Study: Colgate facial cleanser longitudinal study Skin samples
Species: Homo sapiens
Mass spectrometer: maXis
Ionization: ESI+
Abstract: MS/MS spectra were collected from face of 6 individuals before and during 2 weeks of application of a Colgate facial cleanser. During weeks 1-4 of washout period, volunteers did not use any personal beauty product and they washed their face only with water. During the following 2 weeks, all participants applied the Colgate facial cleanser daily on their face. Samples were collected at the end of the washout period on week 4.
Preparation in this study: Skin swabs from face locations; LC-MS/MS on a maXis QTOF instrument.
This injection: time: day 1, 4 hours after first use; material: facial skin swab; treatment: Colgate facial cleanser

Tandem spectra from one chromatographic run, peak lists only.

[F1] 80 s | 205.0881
MZ           int
-------------------------
146.035      221
146.062      674
159.093      348
170.062      278
188.038      1493
188.072      9999
189.074      1011

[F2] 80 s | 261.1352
MZ           int
-------------------------
86.092       1585
130.065      1132
132.086      9999
193.000      1227
198.094      1962
198.115      4265
199.120      1302
244.116      2811
244.139      1057
245.126      2509

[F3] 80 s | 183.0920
MZ           int
-------------------------
113.960      1685
115.959      1685
123.039      1513
125.058      1371
133.092      1285
155.099      1400
159.968      9999
165.086      5541
166.053      1428
170.051      1856

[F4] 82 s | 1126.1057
MZ           int
-------------------------
188.069      4101
189.072      867
205.096      9999
206.098      1056
922.005      2252
923.013      497

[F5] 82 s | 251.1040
MZ           int
-------------------------
97.100       7391
137.087      9999
195.112      9418
211.082      6810
216.148      5651
230.041      4929
245.100      6378

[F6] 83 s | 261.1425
MZ           int
-------------------------
86.093       3499
132.098      9999
167.149      1617
188.086      2291
198.121      1244
228.173      1208
244.119      4422
245.057      1226
245.083      1137
245.129      1794

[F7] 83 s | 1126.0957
MZ           int
-------------------------
159.084      328
188.070      4638
189.079      882
205.096      9999
206.091      1784
789.986      243
922.017      2722
922.144      363
922.988      295
923.044      254

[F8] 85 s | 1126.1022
MZ           int
-------------------------
146.053      405
188.065      5585
189.072      411
205.093      9999
206.097      1230
208.976      213
921.991      1799
922.013      2119
923.006      731

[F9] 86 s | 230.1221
MZ           int
-------------------------
83.049       1199
86.093       1449
99.046       777
109.110      870
116.070      3492
118.083      4282
183.111      9999
184.126      777
211.125      1041
215.121      711

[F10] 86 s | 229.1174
MZ           int
-------------------------
85.063       881
96.091       1433
116.069      2556
125.139      1174
130.099      1174
149.054      1087
151.079      1243
183.110      9999
184.111      1002
193.109      898

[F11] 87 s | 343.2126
MZ           int
-------------------------
105.031      3462
163.079      2428
183.098      9999
184.092      1634
219.107      2043
239.101      1250
281.118      1226
305.222      1034
324.201      1369
341.177      1443

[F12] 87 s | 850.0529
MZ           int
-------------------------
299.901      1925
319.925      988
359.937      1001
549.875      1079
675.956      1937
807.976      9999
808.055      5229
808.143      1925
808.924      1157
809.106      1092

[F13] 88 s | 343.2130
MZ           int
-------------------------
163.080      1706
167.109      1058
181.107      720
183.101      9999
184.071      945
184.090      790
227.168      987
274.184      748
282.187      875
327.088      1058

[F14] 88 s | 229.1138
MZ           int
-------------------------
84.040       1001
97.091       756
101.060      708
116.073      4044
118.085      4298
183.111      9999
184.118      1238
201.100      624
211.105      1067
211.992      680

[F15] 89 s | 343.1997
MZ           int
-------------------------
105.034      1315
126.098      948
163.075      2456
183.049      948
183.096      9999
184.106      1664
231.096      1393
273.049      967
297.181      1044
341.136      1296

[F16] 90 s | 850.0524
MZ           int
-------------------------
228.913      662
339.942      723
543.955      966
563.957      757
655.986      1254
675.976      2236
807.995      9999
809.002      1210
809.032      1966
850.052      4231

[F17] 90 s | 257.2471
MZ           int
-------------------------
89.061       950
117.091      1651
138.068      1131
166.988      1289
199.098      973
215.195      1538
239.147      3779
240.083      1131
255.222      1153
257.243      9999

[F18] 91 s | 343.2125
MZ           int
-------------------------
135.085      976
163.073      1016
167.058      1777
181.054      898
183.098      9999
184.105      1133
268.204      879
295.013      1133
317.186      1016
341.169      1426

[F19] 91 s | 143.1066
MZ           int
-------------------------
83.088       1360
107.083      1183
107.107      230
125.029      512
125.068      848
125.093      3940
125.945      795
126.110      1520
131.969      1060
143.109      9999

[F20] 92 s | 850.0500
MZ           int
-------------------------
215.972      912
236.959      826
319.930      804
359.947      1041
471.929      804
501.166      804
675.966      1866
808.005      9999
809.009      2027
850.044      4699

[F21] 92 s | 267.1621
MZ           int
-------------------------
118.084      9202
123.124      7070
169.055      7070
183.102      6667
207.132      8404
209.115      6533
239.067      6667
244.063      6936
249.085      9999
263.015      8404

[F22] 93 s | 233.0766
MZ           int
-------------------------
228.986      1139
233.076      9999

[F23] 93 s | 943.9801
MZ           int
-------------------------
311.116      743
313.187      923
386.826      616
428.028      706
591.246      616
692.955      941
766.960      960
808.269      1213
929.134      652
943.979      9999

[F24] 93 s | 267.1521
MZ           int
-------------------------
166.999      2046
169.111      2500
176.050      2651
189.134      2348
219.194      2046
233.236      1780
249.074      2348
249.141      4167
250.105      1666
267.149      9999

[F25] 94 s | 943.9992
MZ           int
-------------------------
196.059      7090
265.125      6583
267.126      8993
320.190      8232
325.181      7344
590.859      7471
626.924      9999
629.201      6202
728.229      7090
799.878      7344

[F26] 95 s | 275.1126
MZ           int
-------------------------
117.093      6750
153.092      6881
162.041      8962
163.064      6881
224.214      8827
256.143      7272
257.040      7531
258.077      9999
259.125      7918
273.144      9481

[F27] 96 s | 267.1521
MZ           int
-------------------------
125.090      2400
186.991      982
249.111      1018
249.190      545
252.103      2109
265.112      1672
265.177      1927
267.150      9999

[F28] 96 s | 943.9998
MZ           int
-------------------------
233.079      9999
422.053      4823
423.134      8575
433.941      5715
437.111      8575
519.056      5715
658.306      7324
669.287      7857
677.990      8575
743.113      4643

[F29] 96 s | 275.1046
MZ           int
-------------------------
128.111      3772
175.123      6599
239.131      9999
240.063      3772
246.966      8486
257.096      9999
258.110      6599

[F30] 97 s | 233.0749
MZ           int
-------------------------
129.060      9999
136.009      3750
145.053      7774
171.123      5414
190.128      5137
192.925      5692
215.028      9301
215.146      7219
217.107      6664

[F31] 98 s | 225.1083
MZ           int
-------------------------
97.100       828
115.087      1226
137.128      876
139.045      1481
182.082      780
206.191      1178
207.106      748
209.181      732
209.201      1003
225.106      9999

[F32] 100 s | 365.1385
MZ           int
-------------------------
118.041      2292
185.078      2015
212.218      1612
215.110      1461
243.027      1637
271.105      1688
275.076      1360
299.131      1435
347.220      1435
365.133      9999

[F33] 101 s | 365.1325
MZ           int
-------------------------
117.092      8269
225.102      7283
265.134      6172
277.093      9999
279.164      6050
297.115      5925
299.172      7162
301.142      8148
319.164      8023
345.153      9878

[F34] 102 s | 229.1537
MZ           int
-------------------------
86.090       963
99.080       714
114.967      671
116.067      3506
145.053      746
167.071      1039
168.146      693
219.080      844
223.054      704
229.151      9999

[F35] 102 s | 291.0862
MZ           int
-------------------------
99.076       2092
139.042      4096
151.037      2148
165.049      3552
207.063      2866
239.044      2005
261.121      1948
275.130      2063
289.118      3437
291.083      9999

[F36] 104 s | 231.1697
MZ           int
-------------------------
97.060       1553
100.119      1908
116.062      1781
167.103      1349
185.177      1297
190.968      1374
212.131      1527
213.108      2112
229.151      2239
231.167      9999

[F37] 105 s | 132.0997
MZ           int
-------------------------
86.100       1161
132.101      9999

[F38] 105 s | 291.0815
MZ           int
-------------------------
106.025      2309
123.038      9423
139.036      9999
158.084      2795
163.035      2978
165.049      4255
165.070      3708
182.092      2795
207.074      3313
275.268      2492

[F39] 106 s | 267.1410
MZ           int
-------------------------
115.984      8079
123.127      7692
201.110      5769
209.106      7882
239.145      6153
245.096      5578
249.097      7882
249.127      8079
249.156      9999
250.127      5384

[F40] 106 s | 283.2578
MZ           int
-------------------------
89.058       6473
97.064       9999
109.025      8474
151.133      6352
189.040      9535
207.212      7061
209.121      6709
221.099      6941
243.212      8118
280.991      6473

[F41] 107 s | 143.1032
MZ           int
-------------------------
97.099       4453
125.095      3286
143.106      9999

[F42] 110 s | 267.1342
MZ           int
-------------------------
120.079      9578
137.129      8872
163.070      8451
169.056      9999
177.160      8732
185.127      9859
249.038      7745
249.113      7604
265.111      7604
265.141      7324

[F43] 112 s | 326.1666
MZ           int
-------------------------
104.073      1053
129.082      1041
129.103      1041
173.987      1078
239.143      1091
251.077      1016
253.154      1227
262.156      1177
280.167      4052
326.168      9999

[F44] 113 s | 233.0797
MZ           int
-------------------------
95.077       9871
173.073      6845
175.102      4343
179.056      8552
193.976      6318
195.105      9999
205.942      4871
215.125      3422

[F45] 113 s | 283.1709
MZ           int
-------------------------
118.068      9225
143.098      8445
163.136      8701
178.176      8963
183.130      7142
207.095      9094
223.082      9743
225.235      9999
243.238      9481
281.249      8832

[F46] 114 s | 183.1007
MZ           int
-------------------------
97.974       1490
114.968      1203
123.082      1490
141.956      1903
155.056      1365
155.103      1257
159.970      2944
165.091      3034
179.963      1239
183.099      9999

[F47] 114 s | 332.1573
MZ           int
-------------------------
132.100      1413
149.059      9999
167.074      3696
175.131      1761
180.068      1500
221.074      1478
258.041      1478
273.079      1434
276.086      1413
315.152      3152

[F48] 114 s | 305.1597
MZ           int
-------------------------
137.060      1581
138.065      715
188.073      978
198.149      715
202.090      649
245.077      612
247.055      809
283.172      602
303.156      668
305.161      9999

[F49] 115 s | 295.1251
MZ           int
-------------------------
120.080      4140
130.047      995
136.073      1599
166.085      9701
167.093      890
186.096      1053
232.097      1157
232.113      1300
278.085      1131
295.129      9999

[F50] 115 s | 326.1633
MZ           int
-------------------------
89.060       2927
95.072       2927
110.063      3698
151.039      3048
156.066      2927
209.090      3373
280.141      4550
280.149      5854
280.184      9999
318.659      3293

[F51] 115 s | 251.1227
MZ           int
-------------------------
110.095      6234
115.088      5584
151.111      4674
178.052      5715
193.197      9999
207.158      7792
232.080      5196

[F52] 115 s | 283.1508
MZ           int
-------------------------
95.090       9999
123.103      4442
133.088      4918
183.103      4680
205.207      6344
213.162      4046
243.243      4046
251.089      6743
265.250      4046
281.140      4046

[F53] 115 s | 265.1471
MZ           int
-------------------------
84.961       1294
117.073      1137
188.072      1177
188.113      1255
218.115      1274
219.151      1999
239.161      1216
247.253      1294
263.176      1137
265.150      9999

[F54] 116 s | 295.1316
MZ           int
-------------------------
120.090      3819
130.058      1472
166.080      9999
166.097      9123
167.104      2306
232.086      1916
232.107      2153
232.125      1750
278.079      1958
278.125      1403

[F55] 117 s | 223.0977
MZ           int
-------------------------
150.086      9999
163.146      5797
181.120      9130
193.000      6086
214.127      6956

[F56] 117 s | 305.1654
MZ           int
-------------------------
104.058      1014
137.047      1091
137.072      1521
138.067      1075
161.110      1274
165.157      983
201.046      952
274.126      1091
301.150      1014
305.163      9999

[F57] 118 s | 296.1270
MZ           int
-------------------------
120.078      2453
121.097      1240
130.045      1556
136.078      2863
137.099      1319
166.088      9999
167.099      1240
253.127      1227
275.090      950
278.106      1781

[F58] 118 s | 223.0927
MZ           int
-------------------------
155.062      6581
159.964      5317
205.128      8606
205.175      6581
215.059      9999

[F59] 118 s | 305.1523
MZ           int
-------------------------
118.082      5672
133.059      4136
137.074      9999
156.079      6441
209.059      7977
226.116      5000
245.221      4327
258.142      5577
303.047      4136
303.185      6249

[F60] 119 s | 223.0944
MZ           int
-------------------------
141.956      782
165.097      521
167.012      358
182.054      1042
183.094      212
186.122      651
223.094      9999
